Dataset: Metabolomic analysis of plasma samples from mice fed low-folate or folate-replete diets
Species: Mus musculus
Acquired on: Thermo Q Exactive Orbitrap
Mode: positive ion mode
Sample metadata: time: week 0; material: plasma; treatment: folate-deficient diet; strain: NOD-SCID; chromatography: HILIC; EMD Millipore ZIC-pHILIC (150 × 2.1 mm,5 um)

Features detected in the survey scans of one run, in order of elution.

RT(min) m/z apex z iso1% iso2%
7.37 210.899 1.1e5 - - -
7.37 517.169 1.0e5 - - -
7.37 193.095 1.0e5 - - -
7.39 368.094 6.6e5 1 19 -
7.39 117.068 4.1e5 - - -
7.39 89.618 1.5e5 - - -
7.39 231.143 1.1e5 - - -
7.41 321.081 1.4e5 - - -
7.41 128.071 1.4e5 - - -
7.41 259.165 1.3e5 - - -
7.41 467.250 1.0e5 - - -
7.43 116.103 8.2e5 - - -
7.43 781.628 3.7e5 - - -
7.43 764.745 2.4e5 - - -
7.43 97.014 1.1e5 - - -
7.43 317.160 1.0e5 - - -
7.45 764.118 9.1e5 - - -
7.45 835.016 5.0e5 - - -
7.45 873.992 4.4e5 - - -
7.45 738.256 3.1e5 - - -
7.45 764.620 2.8e5 - - -
7.45 828.415 2.1e5 - - -
7.45 215.139 1.6e5 - - -
7.45 781.378 1.4e5 - - -
7.45 332.145 1.4e5 - - -
7.45 100.039 1.1e5 - - -
7.47 327.158 1.1e6 - - -
7.47 117.068 9.1e5 - - -
7.47 160.034 5.0e5 - - -
7.47 893.719 4.6e5 - - -
7.47 221.017 4.5e5 - - -
7.47 155.010 3.8e5 - - -
7.47 498.281 3.1e5 - - -
7.47 929.682 3.0e5 - - -
7.47 910.432 2.8e5 - - -
7.47 928.019 2.6e5 - - -
7.47 194.048 2.2e5 - - -
7.47 117.076 2.1e5 - - -
7.47 177.087 1.9e5 - - -
7.47 241.129 1.5e5 - - -
7.47 868.268 1.4e5 - - -
7.47 829.552 1.1e5 - - -
7.49 219.019 7.4e5 - - -
7.49 872.705 6.2e5 - - -
7.49 157.097 5.5e5 - - -
7.49 163.111 2.3e5 - - -
7.49 225.033 2.2e5 - - -
7.49 227.031 1.5e5 - - -
7.49 871.563 1.3e5 - - -
7.49 172.152 1.2e5 - - -
7.49 97.030 1.1e5 - - -
7.51 121.087 4.9e5 - - -
7.51 158.092 4.6e5 - - -
7.51 197.128 4.3e5 - - -
7.51 781.753 2.2e5 - - -
7.51 166.048 2.1e5 - - -
7.51 895.578 1.8e5 - - -
7.51 74.072 1.7e5 - - -
7.51 729.243 1.6e5 - - -
7.51 963.241 1.4e5 - - -
7.51 81.248 1.2e5 - - -
7.51 97.014 1.2e5 - - -
7.51 96.998 1.1e5 - - -
7.53 116.037 1.1e6 - - -
7.53 737.252 7.1e5 - - -
7.53 892.573 5.5e5 - - -
7.53 116.105 5.4e5 - - -
7.53 781.504 4.7e5 - - -
7.53 116.056 3.7e5 - - -
7.53 969.919 3.4e5 - - -
7.53 122.048 3.1e5 - - -
7.53 217.118 3.0e5 - - -
7.53 116.062 2.7e5 - - -
7.53 964.137 2.5e5 - - -
7.53 116.085 2.4e5 - - -
7.53 960.688 1.7e5 - - -
7.53 122.091 1.7e5 - - -
7.53 796.523 1.6e5 - - -
7.53 87.510 1.5e5 - - -
7.53 192.131 1.3e5 - - -
7.53 125.107 1.2e5 - - -
7.55 241.154 6.9e5 - - -
7.55 116.079 2.3e5 - - -
7.55 231.134 1.6e5 - - -
7.55 212.016 1.6e5 - - -
7.57 116.076 9.7e5 - - -
7.57 122.087 8.3e5 - - -
7.57 964.802 3.4e5 - - -
7.57 194.102 3.0e5 - - -
7.57 227.079 2.3e5 - - -
7.59 892.716 1.1e6 - - -
7.59 208.154 1.6e5 - - -
7.59 231.124 1.4e5 - - -
7.61 211.105 8.0e5 - - -
7.61 333.170 4.3e5 - - -
7.61 142.086 2.0e5 - - -
7.61 143.118 1.8e5 - - -
7.61 814.686 1.6e5 - - -
7.63 126.091 5.9e5 - - -
7.63 243.145 3.7e5 - - -
